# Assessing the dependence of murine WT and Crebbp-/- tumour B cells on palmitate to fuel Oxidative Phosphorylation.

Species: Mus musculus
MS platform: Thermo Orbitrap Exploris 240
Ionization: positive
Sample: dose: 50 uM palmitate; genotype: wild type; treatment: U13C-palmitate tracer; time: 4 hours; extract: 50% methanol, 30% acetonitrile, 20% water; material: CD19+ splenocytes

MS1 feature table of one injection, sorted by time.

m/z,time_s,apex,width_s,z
392.288,175,4.4e4,173,-
242.100,176,1.6e5,11,-
180.066,176,1.4e5,10,-
453.188,178,5.0e4,11,-
268.154,178,4.7e4,14,-
85.076,179,3.1e5,6,-
103.087,179,2.9e5,4,-
461.139,179,7.4e4,21,-
168.096,181,4.8e4,110,-
150.113,183,1.2e5,12,-
372.319,183,4.3e4,183,-
256.059,184,7.5e4,56,-
157.170,185,8.9e4,40,-
179.126,185,5.4e4,67,-
526.432,186,5.7e4,40,-
423.084,187,9.1e4,11,-
212.106,187,8.2e4,28,-
269.101,187,5.8e4,12,-
479.192,187,9.4e5,10,1
276.181,187,3.2e5,12,1
194.085,188,7.4e5,8,-
401.102,188,1.4e5,11,-
612.191,188,7.2e4,7,-
211.997,188,6.9e4,12,-
634.173,188,6.1e4,10,-
140.082,188,4.7e4,24,-
285.206,188,4.4e4,38,-
282.201,189,1.6e5,13,-
212.102,190,2.4e5,32,-
206.154,190,4.3e4,63,-
222.116,190,4.2e4,10,-
178.123,193,4.0e5,68,-
212.137,193,4.4e4,32,-
241.143,197,4.5e4,98,-
136.062,199,1.1e5,24,-
213.101,200,8.6e4,8,-
213.052,200,4.3e4,8,-
98.071,201,4.9e5,4,-
85.076,201,3.1e5,4,-
124.087,201,3.1e5,5,-
103.087,201,2.6e5,4,-
210.134,202,6.0e4,10,-
171.102,202,4.0e4,13,-
281.248,203,5.0e4,16,-
85.076,205,4.7e5,4,-
103.087,205,3.2e5,4,-
225.185,205,5.3e4,34,-
213.101,206,8.9e4,10,-
478.171,206,4.1e4,72,-
194.085,207,7.4e5,7,-
325.154,207,4.8e4,9,-
114.066,208,2.7e5,9,-
258.097,208,4.3e4,75,-
112.087,209,8.6e5,4,-
124.087,210,8.0e5,7,-
101.071,210,2.9e5,4,-
220.145,210,2.1e5,13,-
140.082,210,1.1e5,6,-
97.076,210,6.6e4,14,-
89.071,210,4.5e4,109,-
166.072,211,9.5e4,11,-
221.149,211,6.3e4,14,-
219.142,212,4.2e5,13,-
241.155,212,4.1e5,256,-
112.087,215,9.5e5,6,-
103.087,215,7.5e5,4,-
98.071,215,6.7e5,4,-
496.421,215,4.6e4,169,-
167.091,216,5.3e4,9,-
229.155,217,1.1e5,18,-
120.081,217,8.3e4,12,-
212.138,217,4.9e4,33,-
166.086,219,5.8e5,12,1
189.073,219,2.5e5,12,-
85.076,221,1.0e6,4,-
103.087,221,6.2e5,4,-
98.071,221,3.5e5,4,-
124.087,221,1.4e5,5,-
112.087,222,9.8e5,7,-
319.055,224,9.0e4,15,-
227.128,224,4.1e4,5,-
530.143,225,7.0e4,8,-
112.087,226,9.8e5,9,-
279.232,226,4.1e4,27,-
194.118,227,1.0e6,15,-
194.085,227,8.4e5,10,-
286.238,227,6.6e4,142,-
340.123,227,4.3e4,9,-
85.076,228,7.0e5,4,-
103.087,228,4.8e5,4,-
253.264,230,9.1e4,23,-
573.174,232,7.4e4,18,-
298.115,232,4.9e4,13,-
264.159,233,5.5e4,80,-
362.086,233,9.0e4,14,-
333.189,233,4.2e4,18,-
112.087,234,1.0e6,4,-
103.087,234,7.3e5,4,-
98.071,234,6.0e5,4,-
101.071,234,2.3e5,4,-
87.055,234,7.0e4,12,-
137.046,237,7.3e5,10,1
240.109,237,3.4e5,16,-
159.028,237,8.7e4,8,-
283.070,237,4.1e4,11,-
213.101,238,9.1e4,27,-
450.194,239,6.9e5,17,1
100.077,239,9.2e4,8,-
683.264,239,4.6e4,11,-
261.088,240,3.8e5,15,1
342.169,240,2.4e5,17,1
277.062,240,5.7e4,17,-
477.205,240,4.1e4,10,-
241.102,241,1.5e5,13,-
472.176,241,1.4e5,15,-
409.212,241,1.1e5,18,1
213.185,241,6.0e4,121,-
243.159,241,4.4e4,101,-
194.118,242,8.8e5,7,-
103.087,242,2.8e5,4,-
98.071,242,2.8e5,4,-
88.076,243,2.6e5,274,-
200.237,244,5.0e4,31,-
417.198,245,1.2e5,19,1
228.098,245,4.1e4,13,-
98.071,246,7.7e5,4,-
103.087,246,5.8e5,4,-
124.087,246,2.7e5,7,-
171.115,246,8.1e4,13,-
97.076,246,4.3e4,11,-
204.118,247,5.2e4,10,-
172.072,248,8.7e4,4,-
144.102,248,4.3e4,62,-
112.087,248,1.0e6,7,-
194.085,252,7.0e5,10,-
76.076,252,5.9e4,17,-
242.158,252,5.9e4,99,-
103.087,253,9.3e5,4,-
98.071,253,5.5e5,4,-
124.087,253,2.7e5,4,-
101.071,253,2.0e5,4,-
262.165,253,1.3e5,16,-
140.082,253,4.8e4,41,-
186.124,254,3.1e5,98,-
164.092,254,6.2e4,15,-
146.082,254,4.4e4,37,-
98.071,257,4.2e5,4,-
85.076,257,3.6e5,4,-
103.087,257,2.7e5,4,-
118.086,258,9.5e5,9,-
514.313,259,5.9e4,12,-
206.123,259,4.4e4,8,-
279.232,259,4.2e4,40,-
215.094,260,1.1e5,20,-
539.163,262,4.6e4,18,-
194.084,263,7.5e5,22,-
124.087,263,1.3e5,4,-
162.076,264,1.0e5,17,-
645.127,264,6.6e4,69,-
216.098,264,4.4e4,10,-
212.138,264,4.4e4,29,-
285.185,264,4.3e4,24,-
487.285,265,6.9e4,100,-
212.107,265,4.4e4,23,-
340.123,266,4.3e4,21,-
189.139,267,4.2e4,156,-
79.029,268,4.6e4,120,-
515.988,268,4.5e4,39,-
204.133,269,8.4e4,17,-
228.232,269,4.0e4,19,-
179.064,270,5.2e4,122,-
145.050,270,4.9e4,18,-
336.311,270,4.3e4,158,-
205.120,271,1.7e5,16,-
127.073,271,7.3e4,12,-
242.223,271,7.1e4,52,-
229.180,271,4.4e4,146,-
333.189,271,4.3e4,28,-
170.118,271,4.1e4,9,-
85.076,272,9.8e5,4,-
103.087,272,5.9e5,4,-
101.071,272,1.7e5,4,-
230.118,272,4.6e4,90,-
204.117,273,4.2e5,8,-
219.174,273,4.8e4,25,-
226.993,273,4.8e4,11,-
208.134,274,1.5e5,17,-
207.127,274,7.2e4,16,-
175.133,274,4.2e4,24,-
204.117,275,2.3e5,9,-
527.157,275,4.4e4,66,-
226.993,275,4.4e4,52,-
90.055,275,4.3e4,172,-
396.169,275,4.0e4,14,-
207.133,276,1.0e6,8,1
213.101,276,8.9e4,33,-
204.164,276,5.2e4,12,-
251.185,276,4.8e4,118,-
212.138,276,4.4e4,8,-
184.097,276,4.3e4,34,-
297.279,277,4.1e4,88,-
194.118,277,9.2e5,50,-
237.185,277,5.4e4,120,-
103.087,279,7.5e5,4,-
98.071,279,5.4e5,4,-
212.088,279,2.4e5,10,-
124.087,279,1.6e5,7,-
101.071,279,1.6e5,4,-
215.094,279,1.1e5,13,-
87.055,279,9.0e4,5,-
140.082,279,6.9e4,4,-
271.227,279,4.8e4,139,-
212.052,279,4.4e4,52,-
374.181,279,4.1e4,79,-
224.092,280,4.1e4,50,-
295.165,280,4.1e4,66,-
425.188,281,4.8e4,7,-
300.253,281,4.8e4,75,-
188.128,281,4.8e4,16,-
514.312,281,4.3e4,15,-
338.342,282,4.4e4,95,-
478.171,282,4.1e4,63,-
86.097,283,2.4e5,17,-
394.046,283,7.7e4,169,-
118.084,283,4.8e4,8,-
164.092,284,8.5e4,18,-
291.070,285,1.2e5,13,-
269.088,286,1.5e5,14,-
190.107,287,3.9e5,117,-
137.046,287,1.2e5,16,-
171.102,288,4.0e4,19,-
182.190,290,4.2e4,72,-
175.071,292,4.2e4,10,-
133.032,293,5.3e4,11,-
103.087,294,8.0e5,4,-
98.071,294,4.4e5,5,-
101.071,294,2.4e5,4,-
124.087,294,1.9e5,6,-
122.071,294,7.5e4,8,-
194.085,295,7.4e5,17,-
316.069,295,8.6e4,185,-
150.058,296,4.9e5,13,1
212.089,297,2.4e5,22,-
133.072,298,4.7e4,11,-
237.185,299,5.3e4,45,-
212.138,299,5.1e4,38,-
252.163,302,5.6e5,16,1
123.055,302,6.6e4,63,-
421.174,303,4.1e4,54,-
194.085,305,8.2e5,4,-
343.186,305,5.1e4,47,-
331.002,306,4.0e4,12,-
194.118,307,9.9e5,17,-
85.076,307,8.9e5,6,-
98.071,307,6.8e5,4,-
124.087,307,2.6e5,5,-
101.071,307,1.8e5,6,-
176.128,307,7.1e4,8,-
186.124,308,3.7e5,55,-
103.087,308,5.6e5,6,-
139.050,308,2.6e5,21,-
87.055,308,5.3e4,11,-
212.080,308,4.2e4,15,-
171.117,308,4.0e4,11,-
324.144,309,4.2e4,57,-
486.281,310,2.2e5,186,-
317.154,310,4.1e4,52,-
205.097,311,3.0e5,13,-
188.071,311,2.1e5,13,1
103.087,312,5.6e5,4,-
98.071,312,4.3e5,4,-
120.066,312,1.6e5,125,-
124.087,312,1.4e5,5,-
138.055,312,1.0e5,14,-
383.205,312,9.5e4,67,-
140.082,312,5.6e4,14,-
416.185,312,5.1e4,7,-
95.061,313,8.6e5,94,-
172.110,313,5.7e4,46,-
194.085,314,9.0e5,9,-
212.089,316,2.8e5,27,-
212.089,316,2.5e5,33,-
176.092,317,8.6e4,85,-
224.113,317,6.7e4,15,-
190.107,318,5.3e5,40,-
147.092,321,8.0e5,12,-
166.086,322,4.5e4,30,-
413.683,322,4.0e4,21,-
103.087,324,6.6e5,7,-
101.071,324,1.5e5,7,-
316.162,324,1.1e5,68,-
455.181,324,6.8e4,11,-
87.055,324,4.8e4,15,-
382.201,325,4.9e5,170,-
172.116,325,4.8e5,13,-
467.147,325,4.6e4,42,-
244.093,326,1.2e5,10,-
95.061,327,9.5e5,13,-
85.076,327,8.3e5,4,-
98.071,327,8.2e5,4,-
124.087,327,1.9e5,7,-
92.071,328,4.2e4,55,-
212.079,329,4.1e4,6,-
80.131,330,5.8e5,5,-
171.116,330,1.1e5,5,-
173.117,330,4.2e4,179,-
175.133,330,4.2e4,54,-
147.092,331,7.0e5,9,-
104.070,332,1.4e5,4,-
212.092,333,9.2e5,5,-
212.088,333,3.4e5,25,-
105.074,333,3.2e5,212,1
104.069,333,4.4e4,27,-
171.108,333,4.1e4,63,-
122.097,334,4.7e5,8,-
95.061,335,9.8e5,8,-
315.159,335,7.3e5,207,-
127.050,335,2.0e5,18,-
331.002,335,4.5e4,21,-
241.216,336,8.2e4,264,-
317.171,336,4.9e4,8,-
326.160,337,5.2e4,70,-
186.124,337,4.9e5,30,-
239.201,337,5.5e4,44,-
89.071,337,4.1e4,40,-
175.123,338,9.4e5,16,-
125.130,338,5.5e5,5,-
329.280,338,4.8e4,40,-
166.107,338,4.7e4,9,-
212.051,339,9.5e4,19,-
152.057,339,5.3e4,11,-
200.128,341,4.1e4,158,-
381.188,342,8.0e4,15,-
195.121,343,1.6e5,11,-
550.709,343,1.1e5,7,-
212.137,343,9.9e4,19,-
340.619,343,6.5e4,9,-
125.107,343,6.1e4,6,-
340.123,343,5.5e4,32,-
224.113,343,5.2e4,9,-
84.045,343,4.5e4,12,-
212.089,344,5.6e5,19,-
166.072,344,3.6e5,12,-
446.169,344,1.4e5,60,-
380.174,344,9.7e4,15,-
338.228,344,8.8e4,15,-
126.117,344,7.8e4,14,-
405.173,344,7.4e4,72,-
513.326,344,5.2e4,10,-
283.263,344,4.9e4,179,-
252.049,344,4.6e4,7,-
116.071,345,5.1e5,5,-
122.097,345,5.0e5,74,-
186.124,345,4.7e5,10,-
126.133,345,3.9e5,7,-
126.134,345,3.2e5,9,-
280.121,345,2.2e5,14,-
79.125,345,2.0e5,14,-
627.116,345,1.5e5,29,1
72.081,345,8.6e4,10,-
396.169,345,7.1e4,12,-
570.458,345,4.5e4,19,-
295.165,345,4.4e4,15,-
415.032,345,4.3e4,26,-
209.069,345,4.2e4,33,-
392.288,345,4.1e4,40,-
506.205,346,9.2e4,21,-
365.272,346,6.8e4,12,-
410.185,346,5.8e4,15,-
251.091,346,4.8e4,47,-
228.232,346,4.4e4,67,-
508.347,347,7.8e5,13,1
438.305,347,1.4e5,7,-
196.080,347,1.3e5,19,-
168.069,347,1.2e5,42,-
416.028,347,1.2e5,65,-
167.163,347,8.4e4,11,-
170.100,347,7.7e4,18,-
149.023,347,6.4e4,13,-
445.666,347,6.1e4,44,-
234.074,347,5.6e4,10,-
300.144,347,5.4e4,28,-
516.414,347,4.8e4,14,-
172.152,347,4.1e4,6,-
337.224,348,7.1e5,14,-
203.081,348,3.0e5,77,-
127.134,348,2.1e5,12,-
204.114,348,1.2e5,17,-
128.143,348,7.8e4,16,-
196.097,348,6.6e4,12,-
384.213,348,5.8e4,18,-
336.613,348,5.7e4,9,-
229.118,348,5.0e4,72,-
405.190,348,5.0e4,73,-
258.206,348,5.0e4,220,-
98.071,349,5.4e5,4,-
101.071,349,3.6e5,6,-
364.268,349,3.4e5,13,-
195.088,349,2.1e5,16,-
210.112,349,1.2e5,70,-
